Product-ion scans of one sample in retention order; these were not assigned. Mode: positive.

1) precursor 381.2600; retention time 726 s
185.0158	69
231.0743	4
261.2238	4
263.0894	4
279.1053	16
280.0792	32
281.0838	15
291.1920	3
307.1168	7
321.2243	10
325.2200	15
335.1801	22
337.2178	4
339.1127	7
345.1865	16
346.2151	6
349.1457	14
351.1996	5
353.2425	8
362.2073	8
363.1605	100
364.1633	27

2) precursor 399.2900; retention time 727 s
91.0531	2
111.0232	11
119.0296	100
128.9828	7
132.9956	4
199.0424	3
249.1005	3
261.1400	2
263.1058	3
279.0765	14
299.1210	13
315.1480	3
329.1399	2
339.1548	1
343.1950	3
353.1421	4
363.3036	5
367.1820	2
369.0705	2
371.2862	2
381.1922	23
382.2135	4

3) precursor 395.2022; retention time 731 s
133.0402	3
153.0669	2
155.0693	19
169.0583	1
171.0621	2
199.0475	3
225.1072	100
245.1038	4
255.1774	4
261.0951	4
321.1867	7
323.1947	2
335.2378	2
339.2730	2
349.2247	4
359.2693	2
363.3055	2
367.2379	1
377.2359	14
378.2192	2

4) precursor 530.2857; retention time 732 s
135.0252	100
233.0982	1
277.1679	3
363.2594	4
389.2968	2
419.2310	82
457.2720	2
484.2253	2
495.2681	1
499.3242	2
508.8624	3
511.3322	1
512.3235	6
513.3013	11

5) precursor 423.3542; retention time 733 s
353.2668	4
359.2394	1
367.1678	1
370.2778	15
371.2694	6
377.2040	2
387.2302	1
388.3132	59
389.4078	3
405.3105	100
406.3186	88

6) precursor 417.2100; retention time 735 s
119.0297	100
120.0257	71
121.0253	23
126.9842	7
127.9663	4
132.9545	6
210.1994	4
278.1603	6
279.0539	9
288.2550	10
295.0616	5
296.0522	17
297.0770	33
347.1253	4
357.1121	5
361.0937	11
371.2184	9
381.2390	6
389.1679	4
399.1544	62
400.2075	23
400.9738	14

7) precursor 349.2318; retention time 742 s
179.0259	1
221.1331	2
249.1231	66
249.9606	1
261.1187	3
279.1205	100
279.7544	5
286.3015	1
303.1771	1
319.2091	6
321.2138	7
331.2137	20

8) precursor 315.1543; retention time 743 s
133.0398	3
165.0769	4
185.1441	2
187.0864	8
215.0559	8
227.1341	3
241.1120	7
242.1190	4
251.2398	3
255.1427	5
257.0655	5
258.1806	4
259.0559	100
268.1260	3
269.1404	31
271.1572	5
273.1817	4
279.1413	9
287.1360	18
296.1795	7
297.1627	92
298.1410	6

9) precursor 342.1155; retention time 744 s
97.0144	5
98.0142	33
115.9877	10
128.0266	5
133.0189	100
150.0081	6
151.0428	75
173.9325	5
178.0066	20
193.0492	26
202.0249	13
219.0320	7
235.0241	22
247.9979	49
249.0049	5
265.1595	11
266.0430	33
281.1811	5
296.1018	6
323.1536	28
324.1515	36
325.1089	7

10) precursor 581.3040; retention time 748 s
265.2276	1
266.1372	2
273.1876	1
315.1190	2
339.2411	31
409.2728	1
451.3246	1
452.2930	3
493.2185	1
505.3030	1
511.2451	1
521.2421	2
525.2796	2
535.3120	2
537.2283	1
545.3968	1
546.2988	3
551.3625	6
563.2780	100
564.2234	11
572.5010	3

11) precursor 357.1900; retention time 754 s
217.0023	1
249.1097	3
286.1281	2
287.0778	12
301.1461	1
319.2162	100
320.1968	16
321.1984	7
339.1784	3

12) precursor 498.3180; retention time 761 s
228.0535	4
272.0517	26
273.0593	28
313.3198	11
317.1459	4
357.1912	6
363.1919	4
378.2405	4
393.3061	4
405.2410	3
421.1569	21
422.1509	91
428.2747	4
442.1812	8
452.2051	6
461.0024	3
462.1798	10
463.1236	9
480.2689	100
481.2364	33
489.7857	8
498.3122	14

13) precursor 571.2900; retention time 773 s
105.0692	1
107.0483	6
108.0514	2
133.0639	8
134.0671	5
135.0794	100
136.0827	55
137.0859	8
147.0793	1
173.0948	10
174.0981	7
175.1011	2
191.1053	2
192.1083	2
285.1462	9
286.1498	16
287.1524	8
325.1768	7
326.1805	13
327.1835	11
571.2926	2

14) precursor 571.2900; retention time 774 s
135.0055	53
136.0003	28
136.9754	6
173.0362	9
174.0226	6
265.0569	15
266.0596	24
267.0866	13
283.0375	7
284.0600	11
285.0848	58
286.0979	85
287.0946	56
325.1222	42
326.1248	90
327.1357	100
328.1589	41
329.1579	32
458.1973	7
459.2241	14
553.3270	10
554.3868	9

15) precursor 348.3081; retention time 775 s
87.0568	1
88.0585	1
122.0341	3
166.0604	5
210.1574	1
224.1680	1
233.1530	1
256.2313	14
260.2174	2
261.2361	1
268.2213	1
277.0858	1
278.1341	1
292.0943	4
300.2768	7
304.2063	1
306.1323	2
313.2295	1
318.2472	1
330.2390	12
331.2637	7
348.3054	100

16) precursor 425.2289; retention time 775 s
91.0507	3
119.0293	100
132.9958	13
141.0004	8
151.0011	5
159.0376	2
161.0674	11
171.0452	4
187.0299	8
197.0249	2
215.0367	23
233.0461	6
249.0509	2
275.0968	22
277.0508	3
291.1014	22
365.1323	5
383.1359	3
390.2869	3
407.2090	8
408.3086	11
425.2311	2

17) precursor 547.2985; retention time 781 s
119.1084	8
207.9770	18
233.0903	25
251.1470	11
273.1146	15
393.2507	9
397.2565	7
411.1695	16
413.1802	8
427.1479	18
442.2489	19
460.2399	22
477.2759	7
501.2969	13
511.3448	18
512.2798	13
517.2263	42
519.4144	7
529.3031	100
530.2892	42
538.4133	34
547.2922	31

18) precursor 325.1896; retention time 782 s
107.0334	2
135.0312	100
173.0590	14
181.1238	2
191.0563	4
213.1362	1
223.1286	2
251.1917	2
255.1613	1
265.1286	3
267.1578	1
269.0950	64
270.0077	1
279.1259	3
281.1700	4
283.1960	3
289.1844	3
293.1620	3
297.2076	4
306.2122	3
307.1870	37
308.2136	3

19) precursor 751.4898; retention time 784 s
235.0406	3
279.0780	2
291.1631	3
330.7986	2
364.2374	9
365.2786	5
367.1831	1
387.2936	3
388.3151	4
390.2673	4
391.2454	4
610.4683	3
653.6326	3
679.9957	2
690.4938	2
691.4648	100
692.3899	2
716.4872	2
721.2390	10
722.1270	2
733.3690	12
734.4686	95

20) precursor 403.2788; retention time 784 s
143.0693	6
147.0796	3
159.0643	7
221.1496	16
222.1335	17
251.1600	16
263.1600	35
270.2775	12
271.2808	5
291.1911	92
292.2111	6
303.2273	9
319.2223	5
333.2375	76
347.1385	4
361.2689	100
367.1982	7
368.3003	4
384.3243	4
385.3011	12
385.3418	5
386.3107	14

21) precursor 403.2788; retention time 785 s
222.1224	2
251.1160	3
263.2437	3
270.2477	2
287.1540	2
291.2070	3
292.1834	3
333.2236	100
343.1816	4
347.1538	5
357.2143	8
359.2772	2
361.2541	17
365.2533	3
367.2433	10
368.2846	4
373.2674	2
375.2683	6
384.3320	8
385.2914	66
386.2603	15
403.2800	21

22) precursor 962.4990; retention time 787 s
209.0480	3
493.2142	76
737.3911	4
777.3763	100
944.4298	5
945.4251	32

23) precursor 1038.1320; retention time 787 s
116.9542	5
127.0037	5
141.0692	19
183.8475	5
185.0583	47
197.0695	41
209.9536	5
233.0248	88
237.0989	5
261.0889	100
337.1201	19
369.8353	5
474.8773	6
498.7078	5
513.2776	5
644.4493	7
648.0766	5
736.1832	15
800.1428	38
864.1086	24
942.2960	6
957.1417	6

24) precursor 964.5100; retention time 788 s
209.0735	4
493.2851	31
494.3341	52
495.3229	36
704.6395	3
777.6097	8
778.4899	37
779.4295	100
828.6114	5
890.5320	3
894.4011	3
903.4482	3
904.4227	3
918.3087	2
920.5085	4
921.3526	4
929.6357	12
931.7849	4
946.5441	19
947.5848	57
956.0547	3
964.5217	24

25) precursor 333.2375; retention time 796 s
151.0292	5
161.0793	4
179.0866	5
191.1865	4
203.1176	3
221.0741	5
227.0871	5
233.1153	80
249.1338	15
251.1733	6
263.1319	54
273.1271	6
276.1563	3
277.1003	17
287.1992	14
291.1633	7
297.2063	9
303.1884	20
305.1770	13
314.2796	10
315.1839	100
316.1334	8

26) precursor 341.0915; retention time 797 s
132.9852	7
173.0432	22
209.0615	21
240.0824	8
266.1978	7
267.1646	8
271.0874	7
278.2035	5
280.1833	6
281.1044	37
283.1114	11
284.1125	30
285.0971	64
295.2047	11
296.1472	15
297.1727	7
299.2042	7
303.1997	7
305.1756	11
313.2021	8
322.1843	20
323.1777	100

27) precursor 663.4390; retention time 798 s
551.2718	3
603.3669	71
604.0068	4
607.3421	16
617.3389	1
628.3616	1
633.2928	3
645.5219	7
646.4007	100
647.6069	1

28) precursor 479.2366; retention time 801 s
213.0637	22
341.3275	6
365.2688	5
379.1667	5
381.1584	12
391.3207	5
405.1936	31
409.0801	10
419.3056	22
423.2797	18
433.2103	21
434.3454	9
435.3356	9
443.2598	18
444.2506	5
447.2798	12
449.3413	6
451.2526	6
460.4922	13
461.2303	100
462.2629	36
463.0114	8

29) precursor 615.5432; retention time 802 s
256.2082	6
286.2404	14
304.2129	13
311.2419	5
312.2239	41
313.2842	8
330.3215	9
356.2854	9
433.3284	24
479.2348	100
480.2190	22
555.4116	8
580.2734	10
585.2291	13
597.2309	24
598.2820	50
599.3510	8

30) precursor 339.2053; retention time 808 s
221.0999	1
227.0198	1
239.0675	13
247.1323	2
253.0805	3
265.1906	4
269.0821	4
277.1268	8
279.1174	5
283.1015	100
293.1872	1
295.1287	20
303.1671	6
320.2020	1
321.1763	15

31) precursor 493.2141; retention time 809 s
134.9914	13
184.0180	34
185.1031	8
209.0541	15
325.1621	24
327.2233	7
330.8061	4
357.1748	10
419.1863	9
423.2655	6
430.7585	31
433.2945	8
437.1799	11
447.2947	6
457.2411	15
458.1825	5
471.8329	100
474.2761	10
475.2592	74
476.1942	60
476.9997	14
484.2491	8

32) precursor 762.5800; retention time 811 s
184.0080	98
184.9946	28
186.0007	14
378.3644	3
385.2966	1
479.3511	1
563.5950	3
576.5772	1
577.5538	100
578.4546	1
603.6153	1
605.4327	2
621.5770	4
627.3903	1
702.5154	1
706.5096	1
719.4490	3
727.3254	5
733.2580	2
744.4832	9
745.5024	9
746.4659	1

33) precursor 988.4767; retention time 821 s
291.3149	2
292.1922	1
309.2865	1
398.3874	1
485.3417	1
493.3333	2
519.3649	4
530.3801	1
803.5145	3
884.5400	2
895.6149	2
903.5265	1
911.6396	2
926.5897	3
927.6959	12
928.6390	82
929.2749	3
953.6101	1
970.7255	6
971.6573	100
972.7549	2

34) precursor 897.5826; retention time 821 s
114.0537	4
117.0901	5
121.0638	13
131.0692	16
133.0849	100
147.0793	12
149.0947	9
163.1100	5
165.0897	10
167.1047	2
175.0948	9
177.1107	22
191.1047	6
193.1206	4
209.1147	5
221.1364	3
235.1334	2
247.2036	42
273.2185	10
289.2496	4
291.2296	67
317.2448	3

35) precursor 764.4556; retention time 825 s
156.9588	24
184.0529	4
229.0560	4
271.0248	49
289.1290	2
385.0200	15
403.2234	2
499.2130	7
517.2976	2
579.5436	7
605.6288	2
613.4879	2
615.4536	2
623.4966	21
627.6232	2
687.4958	4
704.4680	18
728.8353	18
729.4545	100
730.3534	2
746.3061	6
747.4911	60

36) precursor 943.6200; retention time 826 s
881.6946	2
882.7739	12
883.5931	98
884.2309	3
926.5754	100
927.2421	4
943.6143	1

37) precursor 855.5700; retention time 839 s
291.1738	2
793.6039	4
794.6151	30
795.5460	100
796.3055	3
837.5934	65
838.5281	84
839.2454	4

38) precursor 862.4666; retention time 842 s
651.5676	3
655.6851	4
659.5647	2
677.5202	16
678.3752	2
726.5712	8
775.5328	9
802.3972	3
816.3827	2
818.5049	2
826.5865	6
827.4531	100
828.4708	2
832.2502	2
844.5266	15
845.4744	9
846.3574	2

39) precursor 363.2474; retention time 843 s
195.0809	1
233.1068	4
263.1121	6
293.1400	26
303.2059	100
307.1029	3
327.0593	1
331.2029	15
333.1597	1
345.1735	10

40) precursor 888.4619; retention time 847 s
209.0377	2
282.9842	3
285.1466	2
419.1763	9
493.2391	100
569.2988	9
628.5907	2
703.3524	47
737.2916	30
777.4071	76
778.3936	1
853.3833	1
870.3881	4
871.4844	15

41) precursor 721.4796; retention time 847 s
121.0638	15
131.0687	8
133.0848	100
135.0805	3
147.0789	10
149.0949	4
165.0898	21
167.1066	3
175.0948	4
177.1105	22
182.2308	2
184.0719	86
185.0754	12
191.1045	6
209.1157	9
247.2034	43
273.2198	8
289.2137	3
291.2294	75
335.2546	6
384.8209	3
503.6836	3

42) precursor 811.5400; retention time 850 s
184.0220	1
291.1572	1
335.2418	1
749.5773	3
750.5767	13
751.5205	96
752.2180	4
793.5933	44
794.5220	100
795.2087	4

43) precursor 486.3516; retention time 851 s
292.1761	7
304.2255	3
336.2215	3
360.2229	5
380.1844	4
385.1590	9
386.1787	17
387.1786	9
397.2177	3
398.2016	3
399.2128	100
413.1788	5
416.2988	4
424.3182	5
430.3315	4
440.2210	4
442.3239	3
450.3203	16
451.2767	5
468.2822	26
469.2334	34
477.5206	11

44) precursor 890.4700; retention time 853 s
419.2773	7
420.2311	9
421.2516	6
493.3079	44
494.2393	86
495.2728	67
571.4357	10
630.5461	9
704.4468	20
705.4088	80
738.3453	12
739.3238	45
754.5963	9
778.4173	25
779.4009	100
803.5629	14
804.4750	7
827.3721	7
847.6213	6
855.5235	28
872.3797	26
873.4944	39

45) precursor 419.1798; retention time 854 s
135.0123	45
265.2382	9
267.2126	5
275.2637	5
303.1846	5
317.2382	13
319.2472	6
345.1960	21
348.3401	10
349.3108	45
359.2975	8
363.1501	38
373.2107	10
375.3594	12
383.1836	53
384.3574	7
391.2725	6
400.2881	9
401.2310	100
402.2626	27
402.9551	7
410.1518	5

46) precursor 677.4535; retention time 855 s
121.0638	16
131.0692	11
133.0849	100
147.0793	11
149.0941	5
165.0896	23
167.1042	3
175.0949	3
177.1107	30
191.1049	7
193.1216	3
209.1156	13
211.1320	4
221.1368	6
235.1313	5
247.2037	42
255.1584	3
273.2187	9
291.2296	82
317.2460	4
335.2556	9
491.2846	5

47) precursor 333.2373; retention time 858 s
151.0942	3
191.1816	3
221.1035	2
233.1289	12
245.1248	2
249.1342	6
251.1959	3
259.1321	3
263.1499	100
270.2297	4
273.2379	2
276.2097	2
277.1028	11
287.2357	9
289.1265	2
291.1776	3
297.1397	6
303.1958	21
305.2001	8
314.2735	12
315.2138	62
316.2026	4

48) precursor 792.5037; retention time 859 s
183.9779	9
605.5426	4
606.5598	5
607.5460	33
651.5200	44
705.5180	4
733.5043	2
748.4995	2
749.4941	100
750.3969	2
774.4567	2
775.4143	3
792.5004	3

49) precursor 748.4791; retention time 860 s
90.8886	2
91.0528	2
109.8847	2
133.1000	2
137.0267	2
154.9365	2
184.0721	100
185.0757	14
186.0765	6
256.8118	2
345.2995	2
364.2569	7
385.2706	21
462.0073	2
472.9476	2
564.5049	2
670.2725	2

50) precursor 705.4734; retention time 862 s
121.0639	25
131.0694	9
133.0850	100
135.0793	4
147.0793	20
149.0950	11
163.1106	7
165.0898	17
167.1053	3
173.0946	4
175.0952	4
175.1103	3
177.1106	14
184.0720	90
185.0762	3
191.1048	6
193.1208	4
209.1156	4
247.2038	68
273.2192	6
289.2507	6
291.2297	64

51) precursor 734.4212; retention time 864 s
184.0178	88
185.0211	3
478.4653	1
493.3754	3
496.3608	2
549.4467	8
593.6226	2
674.4501	3
678.3415	1
698.4945	2
699.4957	3
704.4713	3
716.4156	15
717.4592	100
718.1476	5
725.4729	2

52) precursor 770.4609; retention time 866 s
184.0061	22
628.5852	7
629.5526	26
710.5176	15
727.4897	8
752.5353	100
753.5312	47

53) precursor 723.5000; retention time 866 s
90.0625	10
103.0383	5
121.0639	14
131.0693	11
133.0850	100
134.0883	24
147.0794	11
149.0949	7
165.0898	17
166.0931	7
175.0953	6
177.1108	21
178.1143	6
191.1052	5
209.1157	6
247.2039	32
248.2071	29
274.2226	5
291.2298	46
292.2330	47
293.2362	10
361.2709	6

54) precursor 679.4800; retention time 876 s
90.0625	10
103.0381	16
121.0639	19
122.0677	5
131.0690	6
133.0849	100
134.0882	19
147.0788	12
149.0950	5
163.1118	4
165.0895	21
166.0933	6
175.0955	6
177.1107	18
191.1056	6
209.1149	8
247.2035	32
248.2070	26
274.2226	4
278.2167	4
291.2298	40
292.2329	47

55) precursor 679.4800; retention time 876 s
291.2070	1
335.2532	1
536.3541	1
574.4458	1
617.4920	1
618.5172	4
619.4643	24
620.0804	1
661.5665	36
662.4529	100
663.1207	4

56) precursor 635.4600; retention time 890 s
291.2002	1
335.2434	1
491.3024	1
492.2989	1
573.4450	1
574.4584	3
575.4256	19
617.5352	53
618.4042	100
619.1553	4

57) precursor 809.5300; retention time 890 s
121.0637	12
131.0690	14
133.0849	82
135.0796	5
146.9802	8
147.0796	10
149.0947	7
163.1107	5
165.0895	14
175.0951	5
177.1109	17
184.0720	100
185.0759	10
191.1042	5
193.1217	4
247.2038	39
269.1267	4
273.2172	8
291.2295	55
339.2031	9
625.5096	4
626.5204	3

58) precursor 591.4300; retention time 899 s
90.0624	17
121.0638	62
121.0997	4
122.0674	16
133.0849	100
134.0878	20
147.0794	21
148.0828	10
149.0947	5
163.1106	6
165.0896	33
166.0935	13
177.1108	15
209.1169	6
247.2037	50
248.2071	54
262.2232	5
291.2299	38
292.2328	56
330.2751	4
436.0900	4
506.5142	4

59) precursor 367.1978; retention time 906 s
233.1491	3
261.1442	25
269.1257	7
279.1549	2
285.1207	1
297.1205	85
303.2273	5
315.1312	6
331.2217	63
339.2036	6
367.1979	100

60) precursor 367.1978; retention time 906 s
261.1353	1
293.3230	1
297.1104	100
311.1388	4
331.1955	71
331.8628	3
339.1500	6
348.2788	2
349.2386	10
350.2402	1
367.1971	11

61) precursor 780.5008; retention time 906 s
103.0383	100
117.0903	2
121.0640	7
131.0694	3
133.0850	13
147.0641	8
147.0795	6
149.0948	2
163.1107	3
165.0900	7
177.1110	2
184.0723	4
191.1039	2
193.1215	1
209.1161	2
235.1160	3
247.2040	19
261.2193	3
273.2186	2
291.2299	22
305.2452	4
306.2489	2

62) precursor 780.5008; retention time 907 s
174.9984	1
190.9804	3
235.0341	13
247.1231	4
255.0691	2
279.0606	6
291.1546	16
299.1381	2
305.2245	2
317.1917	2
323.0805	3
335.1945	8
367.1165	2
411.2529	1
455.3026	2
637.3049	5
639.6232	2
719.5318	4
720.4822	56
721.5232	2
763.4268	100
764.2086	3

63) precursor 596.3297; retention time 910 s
184.0332	100
578.4850	2
579.3298	2

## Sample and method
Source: Homo sapiens
Instrument: LTQ Orbitrap Velos
Preparation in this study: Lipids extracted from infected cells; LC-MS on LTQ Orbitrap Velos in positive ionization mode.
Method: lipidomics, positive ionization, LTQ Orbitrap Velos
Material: cells
Time: 72 h post-infection
Treatment: mock infection
Dose: MOI 5
Strain: 2B4
Title: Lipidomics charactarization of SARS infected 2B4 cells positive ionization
